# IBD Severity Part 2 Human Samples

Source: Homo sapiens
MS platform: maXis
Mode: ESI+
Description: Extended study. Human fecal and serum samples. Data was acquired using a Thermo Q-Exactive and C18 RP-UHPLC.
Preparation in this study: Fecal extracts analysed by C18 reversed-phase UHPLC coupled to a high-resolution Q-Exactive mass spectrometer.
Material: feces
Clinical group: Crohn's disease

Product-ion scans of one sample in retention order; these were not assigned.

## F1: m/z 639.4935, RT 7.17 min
(357.2320 100) (339.2209 77) (375.2426 49) (639.4881 32) (358.2352 21) (321.2106 14) (340.2242 14) (376.2450 9) (359.2350 2) (377.2492 2) (322.2144 2)

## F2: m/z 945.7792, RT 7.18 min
(345.2384 100) (641.4944 21) (346.2413 18) (640.4921 17) (643.4835 7) (645.4999 6) (639.4889 5) (642.4937 5) (644.4872 4)

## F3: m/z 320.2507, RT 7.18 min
(149.1337 100) (121.1007 86) (93.0700 79) (97.1018 68) (247.2461 51) (205.1992 42) (177.1650 41) (135.1160 39) (181.1597 39) (245.1098 39) (97.0689 38) (167.1470 33) (85.1004 32) (191.1815 32) (95.0889 31) (111.1161 31) (71.0855 31) (265.2505 30) (273.1440 28) (115.0767 27) (283.2690 25) (125.1330 25) (163.1469 25)

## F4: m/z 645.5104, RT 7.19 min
(345.2383 100) (346.2435 19) (361.2255 5) (347.2451 4) (343.2156 4) (359.2430 3) (379.2370 3) (360.2374 2) (643.4617 2)

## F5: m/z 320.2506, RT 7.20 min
(121.1008 100) (135.1161 57) (177.1653 52) (265.2534 50) (205.1988 35) (247.2455 35) (195.1755 30) (123.1174 29) (149.1346 29) (139.1105 28) (274.1468 23) (261.1493 23) (218.1302 22)

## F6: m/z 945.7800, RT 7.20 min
(345.2383 100) (641.4929 25) (640.4909 24) (346.2424 22) (643.4802 9) (639.4912 8) (642.4974 7) (645.4998 5) (323.2554 5) (644.4894 3) (646.5099 2)

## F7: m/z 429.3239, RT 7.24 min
(429.3181 100) (161.1327 20) (271.2038 18) (339.2157 11) (81.0661 9) (289.2266 8) (159.1172 8) (120.0821 7) (253.2032 7) (199.1431 6) (90.9768 6) (341.2468 6) (135.1185 6) (290.9713 6) (321.2084 6) (173.1317 5) (340.2269 5)

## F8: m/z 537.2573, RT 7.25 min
(478.2354 100) (519.2418 69) (535.3951 68) (149.1329 64) (159.1183 62) (354.9822 61) (535.2905 58) (198.9800 56) (405.2125 56) (330.9408 53) (175.1474 51) (233.1492 51) (243.0765 51)

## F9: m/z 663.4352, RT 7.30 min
(663.4279 100) (598.1796 5) (285.2846 5)

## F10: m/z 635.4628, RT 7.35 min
(355.2166 100) (373.2272 63) (337.2056 37) (635.4539 37) (356.2199 20) (374.2280 16) (338.2093 9) (633.4094 3) (321.2407 2) (633.4532 2) (375.2417 2) (357.2234 2)

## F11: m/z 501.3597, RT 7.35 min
(501.3568 100) (373.2273 7) (355.2198 6) (499.3647 5) (453.2520 5) (469.3333 5) (337.2077 5) (109.1017 5) (265.1235 4) (499.2605 4) (475.1440 4) (296.1650 4) (498.3300 4)

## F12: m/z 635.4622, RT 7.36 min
(355.2180 100) (373.2266 74) (635.4561 49) (337.2066 42) (356.2193 19) (374.2305 13) (338.2114 9) (633.4221 7) (321.2448 4) (633.3320 2)

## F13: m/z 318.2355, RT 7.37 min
(95.0857 100) (133.1010 87) (141.1281 86) (81.0693 57) (253.2556 52) (107.0853 51) (98.1046 50) (119.0879 47) (299.2521 43) (219.1258 42) (71.0521 41) (67.0538 40) (221.2262 37)

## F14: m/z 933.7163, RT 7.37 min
(635.4565 100) (636.4598 33) (343.2222 15) (637.4600 7) (633.3965 2)

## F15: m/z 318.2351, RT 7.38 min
(141.1276 100) (95.0867 73) (109.0988 69) (137.1283 64) (107.0856 60) (245.2297 56) (97.1046 55) (299.2499 53) (235.2411 50) (216.0941 50)

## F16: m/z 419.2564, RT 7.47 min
(419.2544 100) (137.0600 77) (165.0903 16) (93.0692 12) (177.0926 11) (81.0712 11) (167.0708 10) (297.2112 10) (139.0038 8) (105.0686 8) (107.0873 8) (90.9764 8) (79.0543 8) (133.1045 7) (165.0551 7) (80.9496 7) (401.2826 7) (355.2158 7) (112.0829 6) (252.9073 6) (135.1205 6) (359.2463 6) (149.0983 6) (109.0669 6) (97.1022 6) (95.0861 6) (71.9835 5) (119.0887 5)

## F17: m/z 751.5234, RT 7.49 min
(751.5154 100) (592.4374 10) (590.4284 6) (537.7463 6) (605.4003 6) (471.3324 6) (357.2802 5) (749.3654 5)

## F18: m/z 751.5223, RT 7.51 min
(751.5180 100) (592.4402 9) (647.0196 6)

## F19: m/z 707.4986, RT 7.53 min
(707.4927 100) (471.3470 6) (203.0544 5)

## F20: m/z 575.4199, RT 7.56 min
(575.4145 100)

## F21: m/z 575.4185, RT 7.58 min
(575.4145 100) (573.3833 3) (137.1324 2) (185.1349 1)

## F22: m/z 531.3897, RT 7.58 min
(531.3862 100) (443.2521 2) (529.3507 2) (105.0698 2) (329.1969 2) (331.2179 2) (301.2335 2) (64.9766 1) (179.1057 1) (281.1817 1) (461.2504 1)

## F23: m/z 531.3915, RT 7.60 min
(531.3856 100) (137.0978 3) (497.3646 2) (529.3505 2) (528.3992 1) (272.1259 1) (415.2593 1)

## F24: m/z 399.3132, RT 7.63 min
(399.3093 100) (311.3027 13) (217.1123 6) (115.9602 5)

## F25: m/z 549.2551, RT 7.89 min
(549.2499 100) (490.2191 8) (81.0696 6) (356.8430 5) (511.3057 5) (547.2297 5)

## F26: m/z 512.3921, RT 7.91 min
(142.0269 100) (369.3577 13) (119.0849 13) (135.1199 10) (256.2627 8) (175.1470 8) (95.0860 7) (81.0698 7) (333.2713 6) (277.2252 6) (215.1799 6) (111.0802 6) (137.0997 5) (83.0851 5) (141.0720 5)

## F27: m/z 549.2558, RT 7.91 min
(549.2484 100) (505.3247 6) (431.2837 5) (454.1531 5)

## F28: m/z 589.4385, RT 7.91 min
(587.4229 100) (555.3640 63) (163.1086 55) (587.3240 53) (95.0921 47) (183.1259 37) (308.0824 36)

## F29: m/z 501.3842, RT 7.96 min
(501.3771 100) (499.3673 4) (123.1181 4) (80.9471 3) (329.1731 3) (263.1967 3) (245.2500 3)

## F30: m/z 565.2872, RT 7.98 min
(565.2812 100) (317.1985 12) (535.2750 8) (563.3702 7) (562.4167 6) (493.2936 4)

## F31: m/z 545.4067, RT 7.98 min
(545.4031 100) (315.1516 10) (343.1945 6) (475.3139 5)

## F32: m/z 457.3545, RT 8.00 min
(457.3506 100) (343.1974 10) (237.1535 5) (142.0809 5) (261.1362 5) (133.0226 4) (361.2059 4)

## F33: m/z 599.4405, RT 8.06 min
(337.2054 100) (319.1938 37) (338.2093 18) (355.2163 11) (320.1949 8) (237.1112 6) (295.1511 4) (336.9530 4)

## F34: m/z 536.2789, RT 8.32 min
(536.2752 100) (133.1010 22) (533.3767 21) (147.0830 12) (464.2852 12) (95.0880 10) (506.2387 10)

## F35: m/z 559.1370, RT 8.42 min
(559.1320 100) (301.2148 9) (267.0066 6) (356.0734 5) (557.3882 4) (357.0744 4) (225.0376 4) (223.0650 3) (299.0612 3) (201.1597 3) (287.0069 3) (359.0655 3) (361.0243 3) (227.0406 3)

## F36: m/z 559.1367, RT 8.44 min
(559.1301 100) (358.0775 5) (301.0602 4) (357.0669 3) (223.0647 3) (225.0568 2) (73.0458 2) (356.0680 2) (227.0405 2) (355.0564 2) (300.0879 2) (267.0010 1) (311.2250 1) (281.1710 1) (282.0975 1) (224.0645 1) (226.0410 1) (556.3527 1) (128.9532 1) (269.0805 1) (557.4573 1) (77.9693 1) (557.2532 1)

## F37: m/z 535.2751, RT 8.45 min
(535.2707 100) (355.0700 47) (285.0111 27) (225.0443 19) (223.0658 19) (356.0726 14) (507.2759 12) (73.0481 11) (299.0631 10) (267.0023 9) (447.2166 8) (357.0704 7) (301.0641 7) (224.0621 7) (508.2846 7) (286.0094 6) (207.0294 6) (281.0522 5) (268.9977 5) (267.9985 5) (300.0741 5) (226.0426 4) (435.2604 4) (371.0975 4) (287.0104 4) (282.2771 4) (533.3345 4) (97.0640 4)

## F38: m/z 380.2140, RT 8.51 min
(174.9902 100) (185.0115 92) (131.0010 79) (189.0055 75) (143.0006 70) (170.9959 51) (199.0272 45) (187.0065 44) (203.0208 43) (157.0169 42) (116.9842 42) (140.9900 40) (199.0012 40) (191.0020 37) (176.9864 35) (132.9953 34) (145.0152 33) (167.0379 28) (171.0297 27) (169.0000 27) (205.0188 26) (69.0716 26) (223.0990 25) (152.9952 25) (239.0596 25) (155.0133 24) (154.9665 24) (172.9914 24)

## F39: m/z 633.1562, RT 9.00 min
(633.1508 100) (356.0704 4) (357.0720 4) (355.0725 3) (373.0946 3) (299.0618 3) (223.0641 2) (359.0292 2) (631.4860 2) (358.0695 2) (225.0376 2) (283.0560 2) (361.0314 1) (74.0447 1) (334.1763 1) (301.0552 1) (249.0896 1) (596.3646 1) (96.0895 1) (300.0731 1) (224.0651 1) (266.9974 1)

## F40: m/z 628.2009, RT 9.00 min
(355.0697 100) (223.0645 38) (371.1025 36) (299.0630 36) (356.0671 29) (285.0098 26) (359.0285 22) (224.0655 20) (281.0516 19) (357.0673 19) (225.0465 15) (73.0470 12) (373.1068 11) (286.0145 11) (297.0826 9) (430.0905 9) (267.0052 9) (372.0916 8) (301.0590 6) (429.0932 5) (431.0872 5) (123.0452 5) (300.0627 5) (191.1782 5) (361.0224 5) (625.3090 5) (358.0699 4) (283.0521 4)

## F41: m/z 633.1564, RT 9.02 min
(633.1503 100) (355.0703 5) (287.0090 4) (357.0669 4) (356.0715 3) (225.0546 3) (73.0473 3) (358.0736 3) (361.0259 3) (301.0624 2) (431.0841 2) (283.0562 2) (299.0652 2) (223.0661 2) (224.0670 2) (227.0411 2) (207.0334 1) (373.0956 1) (300.0721 1) (189.0089 1) (267.0003 1) (285.0134 1) (359.0337 1) (430.0894 1) (226.0456 1) (630.4989 1) (286.0240 1) (226.9517 1)

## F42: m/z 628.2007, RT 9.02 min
(355.0713 100) (223.0639 58) (299.0620 40) (356.0700 39) (371.1017 35) (285.0111 30) (357.0670 22) (359.0265 22) (225.0426 18) (281.0522 15) (224.0661 14) (429.0960 14) (341.0165 14) (297.0878 13) (167.0567 12) (372.1033 12) (286.0192 10) (267.0007 10) (73.0477 9) (207.0343 8) (360.0297 8) (300.0612 7) (301.0597 7) (342.0204 7) (373.0976 7) (287.0098 6) (149.0466 6) (430.0915 6)

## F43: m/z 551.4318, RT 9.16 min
(159.1173 100) (133.1020 81) (121.1006 77) (105.0705 75) (119.0867 64) (185.1315 54) (135.1154 52) (145.0985 44) (157.1009 42) (109.1002 36) (209.1329 30) (169.1137 29) (173.1331 28) (249.1601 28) (91.0538 27) (189.1584 27) (184.8889 27) (248.1595 27) (149.0943 26) (317.2285 25) (180.0921 25) (207.1136 24) (327.2118 24) (143.0848 22)

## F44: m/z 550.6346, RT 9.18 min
(550.6274 100) (119.0875 9) (107.0852 8) (187.1460 7) (93.0699 5) (242.8544 5) (131.0835 5) (184.8881 5) (143.0820 5) (285.2239 4) (195.1776 4)

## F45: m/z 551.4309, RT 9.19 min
(197.1292 100) (145.1006 99) (548.3262 92) (147.1177 88) (319.2684 80) (191.1444 72) (236.2404 71) (327.2739 71) (371.1067 71)

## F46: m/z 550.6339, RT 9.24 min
(550.6276 100) (275.1204 4) (413.2634 4) (123.0418 4)

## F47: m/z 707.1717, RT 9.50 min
(707.1682 100) (361.0261 3) (357.0656 3) (429.0877 3) (705.4834 2) (355.0735 2) (360.0280 2) (300.0602 2) (359.0159 2) (224.0608 2) (267.0074 2) (373.1096 2)

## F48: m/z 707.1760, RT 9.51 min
(707.1691 100) (357.0677 4) (356.0723 4) (355.0664 3) (223.0616 3) (73.0469 3) (285.0106 2) (358.0665 2) (359.0327 2) (301.0625 1) (299.0670 1) (371.0961 1) (431.0859 1) (343.0141 1) (300.0627 1) (302.0685 1) (359.0796 1) (169.0510 1) (287.0156 1) (225.0493 1) (268.9983 1) (429.0750 1) (480.4724 1)

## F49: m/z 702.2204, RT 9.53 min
(355.0705 100) (299.0627 41) (356.0704 40) (359.0288 29) (371.1037 29) (429.0874 27) (223.0640 22) (372.1022 21) (281.0550 15) (430.0872 14) (357.0707 14) (343.0140 12) (373.0970 12) (360.0282 12) (300.0622 10) (285.0136 10) (341.0182 10) (431.0922 9) (445.1193 9) (225.0444 9) (297.0914 7) (190.9076 7) (361.0319 7) (282.0483 6) (699.4694 6) (374.1002 6) (298.0824 6) (301.0582 6)

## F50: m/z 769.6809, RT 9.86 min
(769.6717 100) (197.0124 24) (179.0020 22) (194.9966 11) (283.0914 10) (436.2903 10) (357.2762 10) (435.2787 8) (281.1047 7) (279.0874 7) (230.0042 7) (449.2859 7) (469.3360 7) (297.1069 7) (210.9919 7) (471.3287 6) (284.8114 6) (165.9892 6) (356.1959 6) (605.4661 5)

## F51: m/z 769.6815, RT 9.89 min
(769.6730 100) (179.0019 15) (210.9925 9) (195.0015 8) (213.0077 7) (603.4292 7) (180.0018 6) (198.9935 5) (449.3018 5) (725.3517 5) (249.0759 5) (281.1009 5) (435.2807 5) (450.2947 5) (301.0960 4) (191.0720 4) (469.2776 4) (181.0851 4) (214.9879 3) (469.3270 3) (489.3206 3) (419.2272 3)
